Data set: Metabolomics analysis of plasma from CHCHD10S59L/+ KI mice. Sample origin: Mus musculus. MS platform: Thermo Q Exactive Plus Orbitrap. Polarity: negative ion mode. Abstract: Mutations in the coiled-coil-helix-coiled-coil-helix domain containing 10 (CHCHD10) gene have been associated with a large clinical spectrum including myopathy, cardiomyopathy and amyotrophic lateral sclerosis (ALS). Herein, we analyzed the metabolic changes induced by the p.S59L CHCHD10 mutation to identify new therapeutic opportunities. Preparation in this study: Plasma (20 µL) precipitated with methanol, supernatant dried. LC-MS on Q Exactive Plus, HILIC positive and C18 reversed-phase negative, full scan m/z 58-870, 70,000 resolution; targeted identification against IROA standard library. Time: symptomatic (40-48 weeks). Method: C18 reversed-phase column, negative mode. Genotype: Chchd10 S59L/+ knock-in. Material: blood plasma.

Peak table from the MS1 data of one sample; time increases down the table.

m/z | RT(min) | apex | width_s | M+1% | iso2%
387.243 | 11.22 | 3.2e5 | 4 | 25 | 31
238.145 | 11.22 | 1.7e5 | 5 | - | -
257.176 | 11.22 | 1.9e5 | 5 | - | -
393.229 | 11.23 | 1.8e5 | 3 | - | -
329.176 | 11.23 | 3.5e5 | 3 | 21 | -
488.239 | 11.24 | 4.1e5 | 4 | - | -
410.222 | 11.24 | 4.0e5 | 2 | 25 | 26
241.145 | 11.24 | 2.2e5 | 7 | - | -
117.918 | 11.24 | 8.3e5 | 26 | - | -
372.240 | 11.24 | 7.4e5 | 10 | - | -
287.151 | 11.25 | 1.8e5 | 4 | - | -
399.203 | 11.25 | 8.3e5 | 3 | 23 | -
213.149 | 11.25 | 6.6e5 | 4 | 16 | -
259.192 | 11.25 | 5.5e5 | 3 | 16 | -
353.198 | 11.25 | 8.7e5 | 3 | 24 | -
333.169 | 11.25 | 3.0e5 | 5 | 29 | -
317.197 | 11.25 | 1.8e5 | 3 | - | -
117.918 | 11.26 | 8.1e5 | 17 | - | -
393.240 | 11.26 | 3.8e5 | 5 | 33 | -
320.187 | 11.26 | 1.6e5 | 2 | - | -
211.134 | 11.27 | 5.7e5 | 4 | 14 | -
271.192 | 11.27 | 1.7e5 | 5 | - | -
358.261 | 11.27 | 9.1e5 | 9 | - | -
354.229 | 11.27 | 6.7e5 | 4 | 17 | -
185.118 | 11.27 | 4.1e5 | 9 | - | -
331.192 | 11.28 | 4.2e5 | 4 | 28 | -
289.203 | 11.28 | 4.0e5 | 3 | 15 | -
351.141 | 11.28 | 2.7e5 | 4 | - | -
283.153 | 11.29 | 8.0e5 | 3 | 15 | -
237.150 | 11.29 | 3.1e5 | 4 | 21 | -
227.129 | 11.30 | 6.5e5 | 4 | 15 | -
212.108 | 11.30 | 1.7e5 | 3 | - | -
256.192 | 11.30 | 1.0e6 | 3 | 14 | -
118.926 | 11.30 | 3.3e5 | 4 | - | -
662.294 | 11.30 | 3.1e5 | 5 | 33 | -
199.134 | 11.30 | 2.7e5 | 4 | - | -
339.193 | 11.30 | 1.9e5 | 7 | - | -
545.280 | 11.30 | 2.2e5 | 5 | 42 | 32
376.271 | 11.31 | 1.8e5 | 3 | - | -
270.172 | 11.31 | 2.2e5 | 4 | - | -
307.117 | 11.32 | 9.2e5 | 3 | 15 | -
388.271 | 11.32 | 3.4e5 | 13 | - | -
439.153 | 11.32 | 1.8e5 | 3 | 25 | -
409.271 | 11.32 | 5.5e5 | 3 | 28 | -
375.104 | 11.32 | 2.3e5 | 2 | - | -
155.143 | 11.32 | 1.6e5 | 6 | - | -
228.160 | 11.33 | 4.6e5 | 3 | 15 | -
359.264 | 11.33 | 2.0e5 | 7 | - | -
345.182 | 11.34 | 1.8e5 | 2 | - | -
374.255 | 11.34 | 7.4e5 | 12 | 25 | -
405.151 | 11.35 | 8.7e5 | 3 | 19 | -
242.140 | 11.35 | 4.2e5 | 9 | 16 | -
473.139 | 11.35 | 3.0e5 | 2 | - | -
399.134 | 11.35 | 2.2e5 | 4 | - | -
307.203 | 11.35 | 1.8e5 | 3 | - | -
283.192 | 11.35 | 1.8e5 | 11 | - | -
329.152 | 11.36 | 3.3e5 | 4 | 29 | -
115.907 | 11.36 | 1.7e5 | 4 | - | -
467.122 | 11.36 | 1.7e5 | 3 | - | -
433.094 | 11.37 | 1.9e5 | 3 | - | -
351.218 | 11.37 | 4.7e5 | 5 | - | -
491.122 | 11.37 | 4.1e5 | 3 | 25 | -
587.360 | 11.37 | 3.9e5 | 2 | 46 | -
609.342 | 11.37 | 3.3e5 | 2 | 32 | -
376.099 | 11.37 | 2.0e5 | 2 | 35 | -
559.109 | 11.37 | 2.0e5 | 4 | 30 | -
313.203 | 11.37 | 1.7e5 | 6 | - | -
419.123 | 11.37 | 1.7e5 | 3 | - | -
497.139 | 11.38 | 7.7e5 | 3 | 23 | -
309.171 | 11.38 | 7.2e5 | 3 | 20 | -
423.135 | 11.38 | 5.8e5 | 3 | 22 | -
393.102 | 11.38 | 4.2e5 | 3 | 33 | 13
351.135 | 11.38 | 3.7e5 | 3 | 19 | 32
565.127 | 11.38 | 3.1e5 | 2 | 26 | -
633.114 | 11.38 | 1.6e5 | 3 | - | -
399.203 | 11.38 | 9.2e5 | 3 | 23 | -
259.192 | 11.38 | 8.1e5 | 4 | 16 | -
343.213 | 11.38 | 1.8e5 | 12 | 29 | -
327.180 | 11.38 | 1.8e5 | 4 | - | -
316.156 | 11.39 | 4.2e5 | 5 | - | -
341.197 | 11.39 | 3.2e5 | 5 | - | -
326.904 | 11.39 | 1.7e5 | 59 | - | -
323.223 | 11.40 | 4.7e5 | 3 | 22 | -
359.208 | 11.41 | 2.1e5 | 5 | - | -
344.245 | 11.41 | 6.3e5 | 3 | 21 | -
239.165 | 11.41 | 2.8e5 | 3 | - | -
118.926 | 11.42 | 3.5e5 | 3 | - | -
340.213 | 11.42 | 2.8e5 | 5 | 23 | -
411.287 | 11.42 | 5.7e5 | 3 | 27 | -
732.297 | 11.43 | 2.2e5 | 5 | 42 | -
634.301 | 11.43 | 1.7e5 | 3 | 23 | -
664.309 | 11.43 | 6.8e5 | 5 | 33 | -
292.154 | 11.43 | 2.5e5 | 3 | - | -
287.223 | 11.43 | 2.3e5 | 8 | - | -
285.165 | 11.43 | 1.8e5 | 3 | - | -
299.187 | 11.44 | 1.1e6 | 4 | 18 | -
118.926 | 11.44 | 3.2e5 | 2 | - | -
279.122 | 11.44 | 1.9e5 | 3 | - | -
367.174 | 11.44 | 1.7e5 | 3 | - | -
269.176 | 11.44 | 1.6e5 | 4 | - | -
211.134 | 11.44 | 6.2e5 | 4 | 16 | -
730.281 | 11.44 | 2.5e5 | 6 | 37 | -
663.297 | 11.44 | 2.3e5 | 6 | - | -
300.219 | 11.44 | 1.6e5 | 4 | - | -
331.214 | 11.45 | 2.3e5 | 5 | 24 | -
662.294 | 11.46 | 6.7e5 | 6 | - | -
230.986 | 11.46 | 2.3e5 | 7 | - | -
111.019 | 11.46 | 2.1e5 | 59 | - | -
354.228 | 11.47 | 2.1e5 | 5 | 21 | -
342.229 | 11.48 | 3.1e5 | 4 | - | -
225.149 | 11.49 | 2.1e5 | 3 | - | -
401.117 | 11.49 | 5.3e5 | 3 | 15 | -
327.113 | 11.49 | 3.1e5 | 3 | 21 | -
395.100 | 11.49 | 2.7e5 | 3 | 18 | -
469.105 | 11.49 | 1.7e5 | 3 | - | -
284.224 | 11.50 | 2.5e5 | 3 | - | -
347.185 | 11.50 | 3.7e5 | 4 | - | -
146.960 | 11.51 | 4.9e5 | 2 | - | -
329.198 | 11.52 | 1.1e6 | 6 | - | -
230.997 | 11.52 | 2.5e5 | 1 | - | -
270.172 | 11.52 | 1.8e5 | 3 | - | -
369.240 | 11.52 | 1.7e5 | 1 | - | -
353.234 | 11.52 | 6.6e5 | 9 | 19 | -
157.086 | 11.52 | 2.6e5 | 2 | - | -
255.160 | 11.53 | 4.3e5 | 4 | - | -
118.926 | 11.53 | 2.9e5 | 2 | - | -
102.956 | 11.54 | 6.7e5 | 151 | - | -
405.265 | 11.54 | 4.6e5 | 3 | 28 | -
240.161 | 11.54 | 1.9e5 | 3 | - | -
295.155 | 11.55 | 1.9e5 | 5 | - | -
394.891 | 11.55 | 1.9e5 | 82 | - | -
146.960 | 11.56 | 5.9e5 | 21 | - | -
118.926 | 11.56 | 3.1e5 | 3 | - | -
212.129 | 11.56 | 1.9e5 | 3 | - | -
255.122 | 11.56 | 1.7e5 | 10 | - | -
267.161 | 11.56 | 5.7e5 | 10 | - | -
353.197 | 11.56 | 3.3e5 | 4 | - | -
117.918 | 11.57 | 7.8e5 | 6 | - | -
416.375 | 11.57 | 3.4e5 | 3 | 28 | -
333.136 | 11.57 | 1.8e5 | 21 | - | -
114.989 | 11.57 | 1.7e5 | 33 | - | -
431.229 | 11.57 | 1.7e5 | 4 | - | -
552.295 | 11.57 | 1.6e5 | 5 | 41 | -
349.203 | 11.58 | 3.9e5 | 5 | - | -
333.208 | 11.58 | 3.2e5 | 6 | 24 | -
263.166 | 11.58 | 1.7e5 | 4 | - | -
228.160 | 11.58 | 3.5e5 | 3 | 12 | -
227.165 | 11.58 | 1.0e6 | 3 | 14 | 4
326.234 | 11.58 | 6.0e5 | 5 | 22 | -
169.123 | 11.59 | 2.3e5 | 3 | - | -
352.250 | 11.59 | 2.0e5 | 4 | - | -
187.133 | 11.59 | 8.6e5 | 10 | 12 | -
157.086 | 11.59 | 4.4e5 | 10 | - | -
173.926 | 11.59 | 4.1e5 | 57 | - | -
373.203 | 11.59 | 1.6e5 | 8 | - | -
118.926 | 11.60 | 3.2e5 | 3 | - | -
303.218 | 11.60 | 2.6e5 | 3 | - | -
341.234 | 11.60 | 2.6e5 | 4 | - | -
337.164 | 11.60 | 1.9e5 | 4 | 24 | -
338.196 | 11.61 | 3.5e5 | 3 | 33 | -
449.255 | 11.61 | 1.8e5 | 3 | - | -
201.149 | 11.61 | 3.8e5 | 4 | 12 | -
229.181 | 11.62 | 7.8e5 | 3 | 14 | -
281.137 | 11.62 | 1.9e5 | 6 | - | -
297.169 | 11.62 | 1.7e5 | 3 | - | -
213.149 | 11.62 | 9.4e5 | 5 | 15 | -
354.229 | 11.62 | 8.3e5 | 3 | 21 | -
283.156 | 11.62 | 2.3e5 | 3 | - | -
475.268 | 11.63 | 4.4e5 | 6 | 34 | -
407.281 | 11.63 | 3.7e5 | 6 | 30 | -
543.256 | 11.63 | 1.8e5 | 5 | 30 | -
655.149 | 11.63 | 1.7e5 | 3 | 38 | -
290.140 | 11.63 | 2.5e5 | 7 | 20 | -
741.096 | 11.64 | 2.0e5 | 3 | 35 | -
620.322 | 11.64 | 1.9e5 | 6 | - | -
342.229 | 11.64 | 3.1e5 | 4 | 26 | -
118.926 | 11.64 | 3.0e5 | 2 | - | -
451.271 | 11.65 | 9.1e5 | 3 | 28 | -
351.180 | 11.65 | 4.9e5 | 4 | 19 | -
387.240 | 11.65 | 2.5e5 | 7 | - | -
327.218 | 11.66 | 1.0e6 | 4 | 19 | -
473.253 | 11.66 | 2.3e5 | 3 | 27 | -
311.223 | 11.66 | 6.4e5 | 5 | 22 | -
114.933 | 11.66 | 5.4e5 | 30 | - | -
511.249 | 11.66 | 3.6e5 | 3 | 39 | -
395.206 | 11.66 | 2.5e5 | 4 | - | -
293.213 | 11.66 | 1.8e5 | 4 | - | -
245.176 | 11.66 | 1.7e5 | 4 | - | -
307.192 | 11.67 | 4.1e5 | 7 | 22 | -
237.150 | 11.67 | 1.8e5 | 4 | - | -
379.211 | 11.67 | 1.6e5 | 4 | - | -
473.328 | 11.67 | 3.8e5 | 5 | 34 | -
208.098 | 11.67 | 2.1e5 | 4 | - | -
353.234 | 11.69 | 6.9e5 | 5 | 19 | -
225.150 | 11.69 | 3.8e5 | 3 | 15 | -
254.176 | 11.69 | 2.7e5 | 3 | 22 | -
421.223 | 11.69 | 2.4e5 | 6 | 31 | -
118.926 | 11.69 | 2.7e5 | 3 | - | -
197.118 | 11.69 | 2.2e5 | 3 | - | -
343.249 | 11.70 | 5.2e5 | 10 | 24 | -
273.208 | 11.71 | 7.1e5 | 4 | 20 | -
351.218 | 11.71 | 3.7e5 | 9 | 22 | -
554.311 | 11.71 | 2.9e5 | 8 | 33 | -
118.926 | 11.71 | 2.6e5 | 1 | - | -
411.238 | 11.71 | 1.8e5 | 12 | 19 | -
241.145 | 11.72 | 3.1e5 | 6 | 19 | -
341.196 | 11.72 | 1.8e5 | 3 | - | -
316.250 | 11.72 | 1.1e6 | 3 | 18 | -
286.052 | 11.72 | 3.6e5 | 4 | - | -
313.203 | 11.72 | 1.9e5 | 4 | - | -
355.070 | 11.73 | 1.8e5 | 3 | - | -
287.082 | 11.73 | 1.7e5 | 3 | - | -
257.049 | 11.73 | 8.9e5 | 4 | 10 | -
251.166 | 11.73 | 1.7e5 | 4 | - | -
193.086 | 11.74 | 3.0e5 | 3 | - | -
357.208 | 11.74 | 2.1e5 | 3 | - | -
343.261 | 11.74 | 1.6e5 | 3 | - | -
499.172 | 11.74 | 8.0e5 | 4 | 25 | -
117.918 | 11.74 | 8.0e5 | 8 | - | -
342.229 | 11.74 | 2.9e5 | 4 | - | -
118.926 | 11.74 | 2.8e5 | 3 | - | -
517.131 | 11.74 | 2.5e5 | 3 | 39 | -
421.156 | 11.75 | 6.8e5 | 3 | 30 | 35
283.192 | 11.75 | 1.6e5 | 9 | - | -
511.249 | 11.75 | 4.9e5 | 3 | 27 | -
351.180 | 11.76 | 4.2e5 | 4 | 19 | -
256.192 | 11.76 | 3.4e5 | 2 | - | -
315.218 | 11.76 | 2.0e5 | 4 | 19 | -
354.229 | 11.78 | 4.5e5 | 3 | 21 | -
339.218 | 11.78 | 4.1e5 | 7 | - | -
249.150 | 11.78 | 2.6e5 | 3 | - | -
308.224 | 11.78 | 1.9e5 | 3 | - | -
429.250 | 11.78 | 3.4e5 | 6 | 27 | -
381.193 | 11.78 | 2.5e5 | 3 | 23 | -
365.195 | 11.79 | 5.5e5 | 4 | 16 | -
347.146 | 11.79 | 4.1e5 | 3 | 18 | -
269.176 | 11.79 | 2.6e5 | 5 | - | -
415.133 | 11.79 | 1.8e5 | 3 | - | -
377.258 | 11.79 | 1.7e5 | 3 | - | -
455.275 | 11.80 | 5.7e5 | 3 | 26 | -
523.262 | 11.80 | 3.0e5 | 3 | 26 | -
556.327 | 11.82 | 3.8e5 | 4 | 28 | -
118.926 | 11.83 | 2.8e5 | 4 | - | -
117.918 | 11.85 | 8.3e5 | 11 | - | -
192.066 | 11.86 | 1.9e5 | 4 | - | -
371.208 | 11.86 | 3.0e5 | 4 | - | -
333.208 | 11.87 | 3.7e5 | 5 | 24 | -
315.197 | 11.87 | 2.9e5 | 3 | 21 | -
383.185 | 11.87 | 1.8e5 | 3 | 24 | -
348.232 | 11.87 | 1.8e5 | 4 | - | -
437.291 | 11.87 | 1.7e5 | 3 | - | -
279.160 | 11.89 | 4.1e5 | 3 | - | -
355.211 | 11.89 | 6.4e5 | 3 | 17 | -
377.195 | 11.89 | 4.2e5 | 4 | 23 | -
423.199 | 11.89 | 2.3e5 | 3 | 21 | -
253.181 | 11.89 | 2.1e5 | 3 | - | -
241.181 | 11.90 | 8.0e5 | 5 | 21 | -
340.250 | 11.90 | 1.8e5 | 5 | 23 | -
646.299 | 11.90 | 4.6e5 | 10 | 38 | -
379.224 | 11.90 | 2.1e5 | 8 | 20 | -
349.203 | 11.91 | 2.3e5 | 4 | - | -
714.286 | 11.91 | 1.8e5 | 10 | 36 | -
463.235 | 11.91 | 1.8e5 | 3 | - | -
311.185 | 11.91 | 6.2e5 | 3 | 19 | -
433.183 | 11.91 | 5.7e5 | 3 | 23 | -
501.170 | 11.91 | 2.3e5 | 3 | 24 | -
379.172 | 11.92 | 2.0e5 | 4 | - | -
427.166 | 11.92 | 1.7e5 | 3 | - | -
487.344 | 11.92 | 5.8e5 | 3 | 30 | -
533.349 | 11.92 | 2.6e5 | 3 | 37 | -
118.926 | 11.93 | 3.0e5 | 5 | - | -
555.332 | 11.93 | 2.9e5 | 2 | - | -
342.229 | 11.94 | 3.3e5 | 5 | - | -
335.223 | 11.94 | 3.4e5 | 6 | - | -
716.302 | 11.94 | 2.4e5 | 4 | - | -
648.314 | 11.95 | 6.4e5 | 4 | 33 | 8
283.153 | 11.95 | 2.8e5 | 3 | - | -
218.986 | 11.96 | 1.6e5 | 6 | - | -
117.918 | 11.96 | 8.4e5 | 2 | - | -
301.239 | 11.96 | 3.4e5 | 3 | 29 | -
118.926 | 11.96 | 2.7e5 | 3 | - | -
201.149 | 11.97 | 5.0e5 | 11 | - | -
348.232 | 11.97 | 2.1e5 | 3 | - | -
270.208 | 11.98 | 4.1e5 | 3 | 15 | -
253.145 | 11.98 | 2.5e5 | 3 | 18 | -
146.960 | 11.99 | 6.1e5 | 18 | - | -
117.918 | 11.99 | 8.0e5 | 4 | - | -
277.181 | 11.99 | 1.8e5 | 2 | - | -
327.218 | 12.00 | 6.1e5 | 5 | 21 | -
250.112 | 12.00 | 3.2e5 | 6 | - | -
417.229 | 12.00 | 1.7e5 | 4 | - | -
515.186 | 12.00 | 2.5e5 | 3 | - | -
359.245 | 12.00 | 2.2e5 | 9 | - | -
307.153 | 12.01 | 3.9e5 | 3 | 18 | -
447.198 | 12.01 | 5.8e5 | 4 | 20 | -
279.160 | 12.01 | 3.0e5 | 4 | 13 | -
355.211 | 12.02 | 6.8e5 | 3 | 20 | -
391.138 | 12.02 | 3.6e5 | 4 | 20 | -
353.234 | 12.02 | 2.7e5 | 8 | - | -
411.287 | 12.02 | 2.4e5 | 2 | - | -
423.199 | 12.02 | 2.1e5 | 4 | - | -
439.166 | 12.02 | 1.8e5 | 5 | 22 | -
513.170 | 12.02 | 1.8e5 | 4 | 25 | -
445.183 | 12.02 | 5.8e5 | 5 | 22 | -
209.118 | 12.02 | 2.6e5 | 3 | 14 | -
359.208 | 12.02 | 2.0e5 | 3 | 29 | -
241.181 | 12.03 | 3.9e5 | 4 | 15 | -
227.165 | 12.03 | 2.9e5 | 4 | 16 | -
118.926 | 12.04 | 2.7e5 | 3 | - | -
437.291 | 12.04 | 1.8e5 | 2 | - | -
285.208 | 12.04 | 2.8e5 | 5 | 24 | -
283.192 | 12.06 | 4.4e5 | 4 | - | -
304.192 | 12.07 | 3.8e5 | 3 | 17 | -
381.227 | 12.07 | 1.8e5 | 5 | - | -
313.239 | 12.07 | 8.0e5 | 6 | 18 | -
373.203 | 12.07 | 2.3e5 | 4 | 30 | -
211.134 | 12.07 | 2.0e5 | 3 | - | -
361.161 | 12.08 | 3.5e5 | 3 | - | -
118.926 | 12.08 | 2.8e5 | 5 | - | -
293.174 | 12.08 | 9.6e5 | 3 | 17 | -
347.185 | 12.08 | 2.7e5 | 3 | 22 | -
429.149 | 12.08 | 1.7e5 | 2 | - | -
367.192 | 12.09 | 6.9e5 | 3 | 24 | -
628.327 | 12.09 | 3.3e5 | 5 | 38 | -
340.250 | 12.10 | 5.9e5 | 3 | 24 | -
384.276 | 12.10 | 2.1e5 | 4 | 25 | -
483.363 | 12.10 | 2.4e5 | 31 | - | -
441.316 | 12.11 | 2.9e5 | 29 | - | -
301.239 | 12.12 | 4.8e5 | 3 | - | -
604.327 | 12.12 | 4.8e5 | 5 | - | -
255.070 | 12.12 | 1.8e5 | 7 | - | -
344.980 | 12.12 | 1.7e5 | 5 | - | -
381.240 | 12.12 | 3.1e5 | 9 | 33 | -
280.983 | 12.12 | 1.7e5 | 6 | - | -
345.132 | 12.13 | 2.8e5 | 3 | 24 | -
405.229 | 12.13 | 4.5e5 | 3 | 33 | -
441.250 | 12.14 | 3.4e5 | 4 | - | -
341.234 | 12.14 | 2.1e5 | 9 | - | -
475.268 | 12.15 | 9.3e5 | 3 | 29 | 6
118.926 | 12.15 | 2.6e5 | 2 | - | -
611.243 | 12.15 | 1.6e5 | 3 | 46 | -
543.256 | 12.15 | 4.1e5 | 2 | 25 | -
229.144 | 12.15 | 2.9e5 | 4 | - | -
333.208 | 12.15 | 2.2e5 | 5 | - | -
310.239 | 12.16 | 2.2e5 | 3 | - | -
221.154 | 12.16 | 2.8e5 | 3 | - | -
114.933 | 12.17 | 4.9e5 | 1 | - | -
451.230 | 12.17 | 2.1e5 | 3 | 23 | -
383.242 | 12.17 | 5.4e5 | 3 | 26 | -
298.239 | 12.17 | 1.6e5 | 3 | - | -
582.343 | 12.18 | 5.1e5 | 5 | - | -
325.239 | 12.18 | 2.3e5 | 3 | - | -
267.197 | 12.18 | 8.9e5 | 4 | 17 | -
357.229 | 12.18 | 8.7e5 | 4 | 23 | -
201.113 | 12.18 | 2.1e5 | 5 | - | -
255.197 | 12.19 | 8.4e5 | 5 | - | -
379.211 | 12.19 | 2.5e5 | 4 | 23 | -
114.933 | 12.20 | 5.3e5 | 5 | - | -
298.157 | 12.20 | 2.6e5 | 48 | - | -
583.346 | 12.20 | 1.9e5 | 4 | - | -
415.271 | 12.20 | 4.5e5 | 4 | 27 | -
118.926 | 12.20 | 3.0e5 | 3 | - | -
377.195 | 12.20 | 2.2e5 | 5 | 24 | -
256.200 | 12.20 | 1.7e5 | 4 | - | -
117.918 | 12.20 | 8.7e5 | 7 | - | -
92.928 | 12.21 | 1.6e5 | 111 | - | -
257.213 | 12.21 | 1.0e6 | 6 | 18 | -
447.162 | 12.22 | 2.5e5 | 3 | 24 | -
325.200 | 12.22 | 2.1e5 | 5 | - | -
457.333 | 12.23 | 9.4e5 | 3 | 27 | 6
485.217 | 12.24 | 6.0e5 | 3 | 27 | -
241.181 | 12.24 | 6.0e5 | 4 | - | -
118.926 | 12.24 | 2.6e5 | 3 | - | -
507.198 | 12.24 | 2.1e5 | 3 | - | -
525.321 | 12.24 | 1.9e5 | 3 | - | -
117.918 | 12.25 | 8.3e5 | 2 | - | -
413.255 | 12.25 | 1.6e5 | 3 | - | -
554.311 | 12.26 | 1.6e5 | 5 | 37 | -
146.960 | 12.27 | 6.2e5 | 9 | - | -
256.192 | 12.28 | 3.3e5 | 3 | - | -
117.918 | 12.29 | 9.4e5 | 5 | - | -
293.213 | 12.29 | 4.4e5 | 3 | 25 | -
385.224 | 12.29 | 3.6e5 | 4 | - | -
403.211 | 12.29 | 2.6e5 | 5 | - | -
114.989 | 12.29 | 2.0e5 | 45 | - | -
171.102 | 12.29 | 5.2e5 | 14 | - | -
291.197 | 12.29 | 2.6e5 | 3 | - | -
359.224 | 12.29 | 2.2e5 | 6 | 26 | -
229.181 | 12.30 | 4.2e5 | 3 | 15 | -
357.208 | 12.30 | 2.7e5 | 3 | - | -
215.165 | 12.31 | 2.0e5 | 15 | - | -
132.922 | 12.31 | 8.3e5 | 44 | - | -
100.925 | 12.31 | 3.1e5 | 9 | - | -
249.032 | 12.31 | 2.0e5 | 9 | - | -
393.227 | 12.32 | 1.9e5 | 7 | - | -
357.229 | 12.32 | 7.0e5 | 4 | 22 | -
371.245 | 12.32 | 8.8e5 | 3 | 25 | -
295.228 | 12.32 | 3.1e5 | 3 | 20 | -
365.141 | 12.32 | 1.8e5 | 36 | - | -
379.211 | 12.33 | 2.0e5 | 3 | - | -
